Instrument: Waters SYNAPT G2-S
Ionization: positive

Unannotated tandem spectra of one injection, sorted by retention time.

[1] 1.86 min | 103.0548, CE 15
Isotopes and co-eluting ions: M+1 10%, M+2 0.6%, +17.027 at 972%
DOMINANT (over 60%): 103.0547. MAJOR (25 to 60%): 102.0485.

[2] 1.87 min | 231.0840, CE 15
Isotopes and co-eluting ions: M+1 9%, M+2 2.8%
DOMINANT (over 60%): 231.0818. MAJOR (25 to 60%): 161.0725	173.0781	176.0921. MINOR (5 to 25%): 100.0196	107.0521	109.0303	110.0583	112.0219	117.0518	119.0483	125.0180	130.0675	134.0987	142.0875	143.0125	143.0308	145.0518	146.0789	154.0838	158.0839	159.0685	160.0326	160.0728	163.9888	167.0750	174.0897	184.0848	187.0874	188.0167	188.0716	191.0858	192.0507	193.0121	193.9318	207.0664.

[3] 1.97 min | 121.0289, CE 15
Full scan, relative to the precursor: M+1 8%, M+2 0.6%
DOMINANT (over 60%): 121.0265. MAJOR (25 to 60%): 121.0310	121.0409.

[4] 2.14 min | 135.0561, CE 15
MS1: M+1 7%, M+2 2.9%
DOMINANT (over 60%): 105.0704	135.0571. MAJOR (25 to 60%): 106.0286	106.0666	107.0911	118.0728.

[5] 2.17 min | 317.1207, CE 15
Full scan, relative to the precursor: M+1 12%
DOMINANT (over 60%): 139.0764. MAJOR (25 to 60%): 144.0466	317.1197. MINOR (5 to 25%): 105.0714	107.0515	107.0878	109.0651	111.0812	120.0914	121.0654	129.0684	129.0797	132.0451	133.0642	144.0417	144.1040	157.0860	158.0922	159.0943	160.9941	169.0765	175.1196	176.9425	188.0679	188.9986	192.1054	195.0922	196.0911	206.0790	206.0867	239.0272	271.0992	280.2507	282.0451	299.1010	310.1076.

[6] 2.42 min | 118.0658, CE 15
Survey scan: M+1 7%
DOMINANT (over 60%): 118.0656. MINOR (5 to 25%): 103.0522	116.0628.

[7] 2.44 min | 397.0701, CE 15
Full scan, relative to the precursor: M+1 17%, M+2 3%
DOMINANT (over 60%): 221.0797. MAJOR (25 to 60%): 174.0226	174.0277	223.0943	225.1079	225.1135	225.1467	268.0045. MINOR (5 to 25%): 117.0022	121.9822	133.0680	133.0996	147.1204	147.1727	151.1115	157.0686	170.1065	174.0509	175.0046	176.9637	182.0003	195.0581	196.9743	205.0552	213.1222	221.0625	223.0593	223.0891	223.1281	225.1528	225.9918	226.0165	253.0212	286.0573	290.1446	382.1773.

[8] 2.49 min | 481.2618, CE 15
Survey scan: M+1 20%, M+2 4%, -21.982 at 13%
DOMINANT (over 60%): 481.2611. TRACE (up to 5%): 203.0702.

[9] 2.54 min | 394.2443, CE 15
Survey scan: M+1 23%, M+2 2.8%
DOMINANT (over 60%): 259.0821. MAJOR (25 to 60%): 110.0707	188.0825	214.0605	220.1066	235.1565	314.1378. MINOR (5 to 25%): 133.0756	136.0886	161.0705	162.0771	186.0666	187.0452	189.0796	189.0865	209.0390	215.0676	220.1112	221.0781	221.1089	231.0378	236.1601	260.0816	260.0879	295.1769	312.9890	315.1373	337.0780	386.3700. TRACE (up to 5%): 134.0584	164.1198	173.0962	177.0230	186.2111	213.0240	281.1528.

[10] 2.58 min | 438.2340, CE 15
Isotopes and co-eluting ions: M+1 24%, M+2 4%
DOMINANT (over 60%): 217.1212	265.1058	265.1411	266.1079. MAJOR (25 to 60%): 107.0842	119.0860	120.0793	130.0535	139.9913	146.0974	153.0720	175.0440	180.0982	190.0846	199.1141	203.0992	206.0440	218.0419	220.1105	224.1305	227.9921	229.2015	232.1253	234.1496	235.1569	247.1218	255.0146	263.0613	263.1231	263.1777	272.9752	298.1251	307.1165	333.8679	381.1359	388.1803.

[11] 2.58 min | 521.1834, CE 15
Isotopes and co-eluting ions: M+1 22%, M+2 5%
DOMINANT (over 60%): 345.1518. MINOR (5 to 25%): 144.0443	305.1031	345.0977	346.1465	346.1538	347.2040	521.1802. TRACE (up to 5%): 130.0734	137.0720	143.0194	151.9996	158.0264	166.0533	173.9845	177.0927	183.0874	195.0671	203.0671	218.0036	219.0775	237.1408	239.0964	277.0783	306.7078	322.6537	329.2148	330.0660	344.6960	345.2046	348.1909	382.1992	399.2047	407.0541	442.1808	475.1747.

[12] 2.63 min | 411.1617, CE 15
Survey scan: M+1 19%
DOMINANT (over 60%): 235.1307	241.0751. MAJOR (25 to 60%): 153.0231. MINOR (5 to 25%): 127.0066	236.1338	242.0802	411.1613. TRACE (up to 5%): 109.0331	167.0390	169.0539	171.0315	171.0381	224.0692	235.0975	237.1406	239.0898	242.0743	259.0834	382.1437.

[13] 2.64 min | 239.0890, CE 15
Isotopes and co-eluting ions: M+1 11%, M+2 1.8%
DOMINANT (over 60%): 107.0850	136.0828	142.0648	152.0639	162.0573	169.1074	193.1320	207.1086. MAJOR (25 to 60%): 106.0734	107.0752	111.8413	118.0651	121.9803	123.9987	131.9495	132.9057	133.0999	136.9333	137.0422	140.0099	141.0530	141.0717	142.0076	142.1201	143.0735	154.0839	156.0648	162.0763	168.0802	169.0875	178.0661	182.0121	182.1017	201.0586	202.0206	215.1401.

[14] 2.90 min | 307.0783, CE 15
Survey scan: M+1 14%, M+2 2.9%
DOMINANT (over 60%): 157.9919	163.0063. MAJOR (25 to 60%): 147.9831	172.0056	234.0064. MINOR (5 to 25%): 130.0654	131.9646	137.0593	144.9965	147.0087	155.0313	160.0088	160.9713	160.9893	164.0114	172.0098	176.0052	176.0248	187.0343	188.0916	190.0148	190.0210	190.9620	203.9723	205.9876	206.0604	215.9964	226.9679	240.0236	250.1853	291.1180	291.1721. TRACE (up to 5%): 113.9894	121.0841	146.0974	188.9859.

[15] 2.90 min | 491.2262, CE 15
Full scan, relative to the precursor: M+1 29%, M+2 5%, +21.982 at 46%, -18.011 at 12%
DOMINANT (over 60%): 117.0341	145.0285	189.0032	203.9755	317.1929. MAJOR (25 to 60%): 133.9804	165.0712	171.9960	175.9973	176.0727	176.9619	178.0562	199.0733	213.0559	215.9949	216.9960	217.0027	218.9767	226.0065	228.0686	234.0031	249.9776	283.1729	287.0193	304.0303	308.6642	315.1215	316.1950	319.1187	433.8380	474.1745. MINOR (5 to 25%): 102.9496	112.0768	181.9647	199.1503	265.0395.

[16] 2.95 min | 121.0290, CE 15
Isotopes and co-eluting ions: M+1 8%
DOMINANT (over 60%): 103.8795	104.0161	105.8743	110.9967	113.0411	121.0278.

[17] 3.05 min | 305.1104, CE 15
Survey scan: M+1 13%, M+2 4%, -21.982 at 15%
DOMINANT (over 60%): 166.0858	173.0437	195.0680	221.0468	225.0864. MAJOR (25 to 60%): 105.0023	111.0285	113.0594	121.0822	125.0053	130.0645	132.9682	151.0416	152.0667	156.0389	162.0894	168.9949	171.0827	173.1315	177.1177	180.0653	180.0721	180.1061	181.0667	187.0089	191.0313	192.0410	199.0585	209.8741	217.0907	219.1740	228.8589	237.1958	239.0583	243.0947	295.1386.

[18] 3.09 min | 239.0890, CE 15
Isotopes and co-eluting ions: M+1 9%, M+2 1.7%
DOMINANT (over 60%): 239.0919. MAJOR (25 to 60%): 105.0694	108.0590	111.0430	117.0760	118.1006	120.0810	121.0637	123.9895	129.9637	130.0729	137.0601	139.0064	139.0410	139.9790	140.0434	141.0610	151.0755	179.9525	181.0570	182.0913	220.9606	231.8090. MINOR (5 to 25%): 103.0543	107.9197	109.0614	124.0747	130.1182	146.8189	152.1125	155.0893	161.0294	185.0913	193.1394	201.0679	222.0204.

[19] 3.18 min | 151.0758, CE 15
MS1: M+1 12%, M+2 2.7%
DOMINANT (over 60%): 140.0398.

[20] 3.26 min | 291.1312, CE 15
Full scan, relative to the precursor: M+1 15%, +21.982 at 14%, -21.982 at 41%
DOMINANT (over 60%): 118.0704	135.0785	151.0035	152.9283	153.0723	155.0192	177.0246	189.0250	202.0554	207.0356	275.1971. MAJOR (25 to 60%): 105.0696	119.0174	131.9949	132.0803	134.8925	147.0151	156.0623	161.0246	169.0988	182.1122	186.0529	189.0192	190.0299	190.8323	190.9771	191.1029	195.0641	195.0701	230.0825	233.0038	233.0125	233.1324	250.0623	273.1934	291.1318.

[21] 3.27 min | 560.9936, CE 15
DOMINANT (over 60%): 131.0824	173.0275	222.0726	238.1367	248.1378	251.1804	253.0244	340.0267	385.1487	473.0803	525.1060. MAJOR (25 to 60%): 151.0443	201.1030	220.0334	221.0986	226.1175	253.1497	253.1879	254.0877	287.9885	288.9142	294.9944	311.2011	313.2039	326.2518	345.2285	356.0489	369.2096	370.2114	370.3460	373.0637	382.1401	405.1226	442.0399	488.8195	546.1538.

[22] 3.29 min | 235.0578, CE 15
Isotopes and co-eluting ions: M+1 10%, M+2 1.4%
DOMINANT (over 60%): 117.0166	117.0703	118.0673	118.9215	130.1407	131.0869	149.9074	150.9148	151.9241	168.9256	225.0501. MAJOR (25 to 60%): 102.9999	103.1097	120.0832	121.0220	131.9450	132.9035	133.0654	140.8928	145.0664	147.8857	147.8941	148.9949	170.1064	179.0022	179.0717	179.0811	179.8150	184.0901	193.8219	195.9152	206.9070	211.9766	222.1092	225.8422	230.1587.

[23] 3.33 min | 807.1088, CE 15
DOMINANT (over 60%): 127.0610	717.8935	742.1535	760.3685. MAJOR (25 to 60%): 136.0377	197.0465	223.1259	239.0291	253.8456	297.1283	300.0095	309.1036	320.1338	372.3871	387.1617	391.1855	412.9903	429.7235	456.1434	466.0383	467.1297	531.6469	631.3306	637.6728	650.0771	665.4675	727.7205	744.1072	745.3319	759.6926	760.0342	760.7062	783.9100	786.3915. MINOR (5 to 25%): 178.0502	525.1901.

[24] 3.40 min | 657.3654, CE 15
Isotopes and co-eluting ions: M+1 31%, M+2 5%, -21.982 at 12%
DOMINANT (over 60%): 657.3640. MAJOR (25 to 60%): 267.0713. MINOR (5 to 25%): 122.0603	138.0904	183.9393	191.0344	243.0535	245.1657	249.1146	251.1043	257.0244	267.1023	268.2246	269.0736	272.0696	272.0807	301.1508	304.0798	335.9220	345.1461	362.1232	366.1103	366.1330	379.1487	384.8099	390.1660	437.2222	461.5383	481.2259	494.2955	526.0124	541.2255	585.2042	590.9653	613.1245	623.2446.

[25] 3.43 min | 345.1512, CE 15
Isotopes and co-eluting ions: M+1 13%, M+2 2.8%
DOMINANT (over 60%): 345.1518. MINOR (5 to 25%): 243.0799	299.2387. TRACE (up to 5%): 101.0415	102.0613	108.0656	112.9917	119.0809	133.9917	156.0024	160.9937	169.0152	171.9806	173.0983	174.9809	177.7864	187.0438	188.0394	202.0278	203.0358	218.1862	230.8781	232.9760	238.9965	239.0605	246.2721	257.0136	269.8394	274.7728	318.6839	320.1792	321.2450	321.6729	334.7281	335.1783	341.3832.

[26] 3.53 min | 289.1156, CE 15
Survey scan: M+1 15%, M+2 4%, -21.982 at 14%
DOMINANT (over 60%): 161.9767. MAJOR (25 to 60%): 151.9913	163.9901	203.0716. MINOR (5 to 25%): 103.0540	103.9752	105.9496	109.9825	110.0679	115.0548	118.9785	120.9726	123.9631	130.0533	131.9902	133.9824	135.9949	139.8656	144.8848	145.9839	159.0502	161.0018	177.9280	178.0069	179.9837	185.0930	187.9907	188.0466	198.1001	203.0401	206.0036	206.0915	208.0037	215.1159	218.0203	221.1081.

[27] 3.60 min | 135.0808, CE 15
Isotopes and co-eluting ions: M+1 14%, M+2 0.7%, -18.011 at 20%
DOMINANT (over 60%): 100.0204.

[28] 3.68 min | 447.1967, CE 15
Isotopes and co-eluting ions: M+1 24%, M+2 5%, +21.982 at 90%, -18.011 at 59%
DOMINANT (over 60%): 170.0589	170.0631	270.0612. MAJOR (25 to 60%): 115.0527	131.0036	131.0852	133.0986	142.1221	173.1351	207.0225	219.9819	225.0798	242.0648	263.8716	271.0938	273.1027	274.1142	275.1261	275.1623. MINOR (5 to 25%): 107.0820	107.0887	123.0084	146.0552	159.1877	171.9921	208.1328	215.0212	230.0426	242.1007	256.0650	271.0112	273.1085	278.1366	282.1630	283.0895	305.1149.

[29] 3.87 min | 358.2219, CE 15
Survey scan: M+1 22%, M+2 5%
DOMINANT (over 60%): 133.1008	210.0855. MAJOR (25 to 60%): 131.0174	131.0869	141.0671	147.0081	147.0686	151.0551	151.1124	153.0209	154.9615	161.0271	164.0108	171.9998	173.0955	175.9832	176.0815	180.0917	181.0991	183.0996	189.0221	196.1083	197.0259	224.0452	226.0428	229.0825	254.1584	255.1252	258.0171	280.0368	296.1702	317.9135. MINOR (5 to 25%): 114.9984	131.0496	134.9768	141.0016.

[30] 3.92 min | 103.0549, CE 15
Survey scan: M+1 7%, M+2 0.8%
DOMINANT (over 60%): 103.0556.
